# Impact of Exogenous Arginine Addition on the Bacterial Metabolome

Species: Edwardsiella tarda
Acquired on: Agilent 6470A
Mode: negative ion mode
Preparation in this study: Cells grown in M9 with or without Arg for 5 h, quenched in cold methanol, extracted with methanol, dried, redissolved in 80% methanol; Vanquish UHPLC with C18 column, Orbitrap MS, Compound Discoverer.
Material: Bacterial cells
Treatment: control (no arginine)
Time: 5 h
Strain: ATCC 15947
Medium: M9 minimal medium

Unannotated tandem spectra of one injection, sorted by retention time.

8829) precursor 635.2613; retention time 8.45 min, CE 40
mz	I
78.9578	100
96.9685	8
152.9947	100
153.9969	7
171.0053	37
193.9880	7
218.0594	22
218.0850	61
227.2003	17
228.2074	7
324.0132	7
407.2209	16
635.2678	26

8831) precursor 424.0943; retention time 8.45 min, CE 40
mz	I
78.9578	14
140.0106	5
152.9949	2
196.0372	9
214.0476	2
217.9330	1
227.2014	100
228.2046	2

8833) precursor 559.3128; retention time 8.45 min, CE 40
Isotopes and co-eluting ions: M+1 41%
mz	I
78.9578	19
96.9676	2
110.9740	6
152.9947	31
187.1140	2
196.0373	4
217.8626	20
227.2009	100
227.2276	2
228.2045	4
253.2170	5
311.0626	2
313.1925	2
319.1103	2
324.9943	2
424.2450	26
492.2328	9
559.3151	26

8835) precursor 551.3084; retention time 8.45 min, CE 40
mz	I
78.9578	47
96.9682	5
150.9799	2
152.9650	1
152.9947	100
153.9981	3
171.0058	2
178.8843	1
179.8911	1
180.8911	1
196.8938	2
217.9648	1
217.9985	6
218.0325	2
218.8312	2
218.8526	4
218.8722	2
227.1750	1
227.2012	44
228.2037	4
253.2174	4
254.2193	2
323.0652	2
381.2064	3
382.2060	1
424.2455	4
486.7935	1
533.2492	1

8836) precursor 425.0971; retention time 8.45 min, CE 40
mz	I
78.9578	21
140.0107	5
152.9948	2
196.0372	11
197.0409	1
214.0479	2
217.8469	1
227.2017	100
227.2556	1
228.2046	45

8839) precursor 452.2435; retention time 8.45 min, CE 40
mz	I
78.9578	8
80.9618	1
112.9844	4
140.0105	3
152.9945	2
196.0372	1
214.0478	2
215.0518	1
216.0523	2
227.2010	17
248.9593	1
253.2170	64
254.1972	1
254.2204	63
255.2233	100
256.2277	2

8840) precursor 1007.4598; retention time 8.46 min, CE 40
mz	I
78.9578	17
140.0117	3
152.9948	6
196.0378	8
218.8299	4
218.8492	9
218.8698	7
227.2010	100
228.2042	5
424.2467	44
460.1741	2
492.2334	14
871.4886	4

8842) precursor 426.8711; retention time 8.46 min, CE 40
mz	I
78.9578	27
80.9620	6
122.0002	1
140.0108	6
142.0148	2
152.9946	2
154.9988	1
196.0371	8
197.0405	5
198.0419	6
214.0477	1
215.0512	1
216.0525	2
218.7956	1
218.8342	2
227.2012	84
228.2046	67
229.2072	100
230.2102	5

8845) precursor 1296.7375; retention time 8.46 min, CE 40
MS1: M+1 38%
mz	I
140.0106	5
152.9948	1
196.0377	8
214.0480	2
227.1345	1
227.2010	100
228.2042	3
424.1800	1
424.2469	44
425.2511	1
871.4841	33
872.4932	3

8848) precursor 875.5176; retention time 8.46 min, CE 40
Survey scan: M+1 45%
mz	I
78.9578	11
140.0106	4
152.9955	2
196.0372	7
214.0477	3
218.8395	1
218.8604	1
227.2012	65
228.2044	2
253.2171	100
253.2796	1
254.2206	3
424.2469	54
425.2498	2
450.2625	60
451.2630	2

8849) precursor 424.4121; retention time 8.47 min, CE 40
mz	I
78.9578	14
140.0106	5
152.9949	1
196.0372	9
214.0482	2
218.8534	1
227.1474	1
227.2014	100
228.2047	3

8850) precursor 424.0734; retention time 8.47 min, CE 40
mz	I
78.9578	10
140.0107	4
152.9952	1
196.0371	8
214.0479	2
217.9670	2
227.2014	100
228.2042	2

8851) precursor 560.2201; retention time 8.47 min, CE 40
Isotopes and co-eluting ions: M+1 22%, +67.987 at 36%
mz	I
66.9593	2
78.9578	21
112.9844	3
140.0103	5
152.9948	16
196.0372	11
217.9071	2
217.9397	11
217.9768	9
218.0049	4
227.1752	4
227.2011	100
228.2056	6
238.7478	2
280.0637	2
340.3533	2
424.2474	59
441.2265	2
492.2337	21

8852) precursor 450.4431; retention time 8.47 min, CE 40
mz	I
78.9578	4
140.0108	1
214.0479	2
253.2176	100
253.2810	1
254.2204	6

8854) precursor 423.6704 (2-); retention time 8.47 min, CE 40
mz	I
78.9578	9
140.0108	4
152.9950	1
196.0372	8
214.0476	2
218.0678	2
218.0945	1
227.1465	1
227.2013	100

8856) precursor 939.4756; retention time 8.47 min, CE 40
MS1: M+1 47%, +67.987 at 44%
mz	I
78.9579	17
140.0102	5
152.9934	2
196.0369	9
207.0773	2
214.0474	3
224.8691	4
224.8911	3
227.1751	4
227.2009	100
332.8925	2
424.2471	58
424.3049	2
492.2342	8
871.4896	9

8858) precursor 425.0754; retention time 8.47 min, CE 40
mz	I
78.9578	17
140.0107	6
152.9948	2
196.0373	10
197.0410	1
214.0480	2
227.2018	100
227.2237	2
227.2421	1
228.2047	34

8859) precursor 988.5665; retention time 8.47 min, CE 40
mz	I
78.9575	48
145.0477	13
152.9948	60
210.0907	10
218.8333	29
218.8544	43
218.8748	29
227.2006	20
253.2173	100
286.3044	14
320.3989	14
524.0807	14
560.0999	15
563.3087	89
588.3380	15
792.5803	14

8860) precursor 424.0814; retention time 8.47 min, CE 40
mz	I
78.9578	12
140.0105	4
152.9951	1
196.0372	8
214.0482	2
227.2015	100
228.2051	3

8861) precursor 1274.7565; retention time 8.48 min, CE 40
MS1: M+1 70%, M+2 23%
mz	I
106.0588	1
140.0106	3
152.9947	1
196.0372	8
214.0481	2
218.2342	4
227.1478	1
227.2012	92
228.2039	3
424.1123	1
424.2468	100
425.2505	4

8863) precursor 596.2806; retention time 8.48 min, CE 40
mz	I
78.9578	49
82.9898	3
96.9685	7
152.9948	100
156.9563	3
217.7738	6
217.8046	20
217.8358	5
217.8657	3
218.8364	6
218.8563	9
218.8770	7
218.9013	3
227.2010	43
228.2053	3
253.2176	5
287.8725	3
292.0598	10
363.2055	2
381.2040	16
520.2684	38
564.2612	4

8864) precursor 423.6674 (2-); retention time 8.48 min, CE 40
mz	I
78.9578	9
140.0104	3
152.9950	1
196.0372	8
214.0483	2
227.2012	100
227.2554	1

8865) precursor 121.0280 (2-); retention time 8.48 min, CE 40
mz	I
50.2030	2
59.5377	2
68.9946	2
72.8754	2
93.0332	3
94.0290	2
117.1342	1
121.0283	100
175.2430	2
188.1923	2
223.5419	2
224.8507	2
224.8733	3

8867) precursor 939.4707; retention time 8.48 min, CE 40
mz	I
78.9579	11
196.0374	9
218.8159	6
218.8354	11
218.8561	12
218.8779	4
227.1752	5
227.2010	100
269.7285	4
424.1867	7
424.2473	60
492.2357	7
800.6157	4
871.4857	7

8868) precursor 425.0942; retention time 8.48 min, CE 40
mz	I
78.9578	9
140.0106	3
152.9945	1
196.0372	11
197.0404	1
214.0479	2
227.1328	1
227.2016	100
227.2555	1
228.2046	34

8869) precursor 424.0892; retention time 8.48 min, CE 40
mz	I
78.9578	11
140.0106	4
152.9947	1
196.0372	8
214.0474	2
227.1459	1
227.2014	100
228.2046	2

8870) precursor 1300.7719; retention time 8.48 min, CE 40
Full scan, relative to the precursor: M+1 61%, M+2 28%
mz	I
106.0595	1
140.0109	4
152.9949	1
196.0370	9
214.0477	3
218.7990	2
218.8201	4
218.8426	3
227.2010	100
228.2047	3
253.2169	68
254.2199	2
424.2467	94
425.2505	3
450.2622	60
451.2647	3

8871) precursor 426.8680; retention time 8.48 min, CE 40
mz	I
78.9578	28
80.9621	6
122.0003	1
140.0107	7
142.0151	2
152.9952	2
196.0372	8
197.0409	5
198.0420	7
214.0476	2
215.0518	1
216.0538	2
218.8633	3
218.8896	1
227.2011	80
228.2046	70
229.2073	100
230.2101	5

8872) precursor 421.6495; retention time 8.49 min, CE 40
mz	I
67.9267	3
78.9577	39
96.9683	18
110.9843	3
140.0106	6
152.9945	14
167.0105	3
176.9145	4
185.0214	4
220.2017	20
225.1856	23
227.2008	19
253.2169	100
254.2212	11

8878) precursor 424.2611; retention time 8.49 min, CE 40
mz	I
78.9578	12
140.0107	4
152.9950	1
196.0372	8
214.0480	2
218.8500	2
227.2014	100
227.2565	1
228.2045	3

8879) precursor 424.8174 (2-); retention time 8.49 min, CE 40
mz	I
78.9578	11
140.0107	5
152.9950	1
196.0373	8
214.0478	2
218.8373	2
227.2013	100
228.2046	10

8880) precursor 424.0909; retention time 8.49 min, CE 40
mz	I
78.9578	16
140.0106	5
152.9945	1
196.0374	8
214.0479	2
218.0681	3
227.1468	1
227.2013	100

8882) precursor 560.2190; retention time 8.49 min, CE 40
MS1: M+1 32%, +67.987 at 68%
mz	I
78.9578	21
85.9795	4
124.9315	4
152.9949	25
156.0384	4
196.0370	12
217.8927	4
217.9330	15
217.9733	14
224.8654	5
224.8876	5
227.2010	100
309.7973	4
424.2474	59
492.2357	17
529.5023	5

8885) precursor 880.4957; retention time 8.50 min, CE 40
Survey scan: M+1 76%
mz	I
78.9580	7
106.0239	3
126.9135	4
152.9950	13
217.9907	6
218.0162	30
227.2011	100
228.2044	6
277.9085	3
327.9372	3
427.7001	4
455.2413	81
485.1192	3

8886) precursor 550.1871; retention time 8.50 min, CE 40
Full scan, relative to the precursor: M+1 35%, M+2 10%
mz	I
78.9578	97
96.9683	6
99.9246	14
100.9320	4
114.9481	8
115.9194	12
116.9272	7
141.9590	13
150.9792	4
152.9948	100
178.8835	20
179.8912	22
180.8991	8
196.8941	24
205.9303	6
217.9981	5
227.2012	11
235.9178	9
236.9255	4
253.2172	32
277.9523	5
381.2033	4
407.2197	6
473.1411	5
490.1430	7
514.1675	12
532.1641	6
550.1851	69

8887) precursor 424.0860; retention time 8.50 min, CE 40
mz	I
78.9578	11
140.0106	4
152.9949	1
196.0373	9
214.0482	2
218.8677	2
227.2014	100
227.2554	1
228.2045	4

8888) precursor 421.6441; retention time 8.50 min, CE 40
mz	I
52.9324	3
73.9474	3
78.9578	39
93.9700	3
96.9684	23
140.0106	6
152.9948	14
218.8335	7
218.8643	19
218.8961	4
225.1853	20
227.2015	18
253.2171	100
254.2201	12
318.8851	3

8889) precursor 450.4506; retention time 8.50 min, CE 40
mz	I
78.9578	4
140.0105	1
214.0476	2
253.1532	1
253.2175	100
254.2205	7

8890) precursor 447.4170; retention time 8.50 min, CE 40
mz	I
78.9576	86
80.9279	17
146.9599	48
166.9171	19
174.9550	100
179.0704	45
242.9437	37
253.2155	24
310.2264	18

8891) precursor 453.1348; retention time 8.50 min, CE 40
mz	I
78.9578	10
80.9616	2
112.9842	8
140.0105	3
142.0149	1
152.9948	2
180.9714	1
196.0368	1
214.0474	2
215.0515	2
216.0520	2
217.8176	3
217.8449	4
225.1862	3
227.2014	6
228.2045	10
248.9616	3
253.1862	1
253.2172	47
253.2480	1
254.2206	100
255.2234	83
256.2260	53

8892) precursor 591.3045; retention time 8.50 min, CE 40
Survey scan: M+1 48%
mz	I
78.9578	64
96.9683	6
134.8335	2
152.9947	100
171.0046	3
217.7748	35
227.2023	4
253.2173	5
308.1489	3
350.1086	3
407.2193	36
408.3917	3
591.3045	14

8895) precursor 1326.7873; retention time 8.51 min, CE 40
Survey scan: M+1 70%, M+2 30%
mz	I
140.0105	3
152.9945	1
196.0370	4
214.0477	3
227.1755	2
227.2009	42
228.2045	14
253.2168	100
253.2484	1
254.2205	38
401.3298	1
424.2468	29
425.2505	13
450.2623	77
451.2654	42
660.9347	1
666.5721	1

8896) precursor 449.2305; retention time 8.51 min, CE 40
mz	I
78.9578	4
140.0106	2
196.0370	1
214.0479	3
253.2173	100
253.2825	1

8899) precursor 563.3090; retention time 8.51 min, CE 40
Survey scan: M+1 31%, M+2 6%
mz	I
78.9578	44
96.9682	6
140.8251	1
150.9793	1
152.9948	100
171.0054	2
217.9396	2
227.2003	2
253.1364	1
253.2171	96
253.2773	1
254.2198	3
292.0582	3
309.0851	4
407.2195	1
546.2838	11
563.3102	79

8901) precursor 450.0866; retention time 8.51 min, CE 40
mz	I
78.9578	4
140.0107	2
214.0476	2
253.1538	1
253.2173	100
253.2994	1

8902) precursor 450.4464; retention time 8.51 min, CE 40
mz	I
78.9579	3
140.0101	2
214.0477	2
217.9344	2
253.2175	100
254.2203	7

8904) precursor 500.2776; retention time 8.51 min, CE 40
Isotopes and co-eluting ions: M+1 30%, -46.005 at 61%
mz	I
78.9579	31
96.9684	4
128.0069	1
152.9948	29
171.0047	2
217.9932	6
218.0203	10
218.0570	2
227.1750	2
227.2012	100
228.2043	3
272.0685	4
381.2057	10
410.1760	1
454.0052	1
500.2776	50

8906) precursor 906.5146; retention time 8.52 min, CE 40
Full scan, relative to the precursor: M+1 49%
mz	I
78.9578	8
152.9949	12
217.7894	9
217.8167	21
227.2012	100
227.2277	3
228.2044	3
253.2169	4
386.2753	3
455.2410	84
456.2465	4
703.3759	3
866.9318	3

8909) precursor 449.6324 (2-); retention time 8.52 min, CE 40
mz	I
63.3031	1
78.9578	3
140.0108	2
214.0478	2
218.5339	2
253.1530	1
253.2173	100

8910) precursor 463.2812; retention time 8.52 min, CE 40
mz	I
78.9579	19
104.8505	3
110.9839	5
119.1084	3
140.0115	3
162.8532	2
167.0103	6
185.0203	3
218.8354	6
218.8559	11
218.8764	5
227.2022	4
253.2172	42
254.2193	5
267.2335	15
295.2299	5
295.2638	100
295.2933	2
296.2663	8
353.2138	3
402.9819	4
463.2848	28

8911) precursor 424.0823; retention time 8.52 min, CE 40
mz	I
78.9578	11
140.0107	4
152.9949	1
196.0373	8
214.0481	2
218.8402	1
227.1482	1
227.2014	100
227.2685	1
228.2043	2
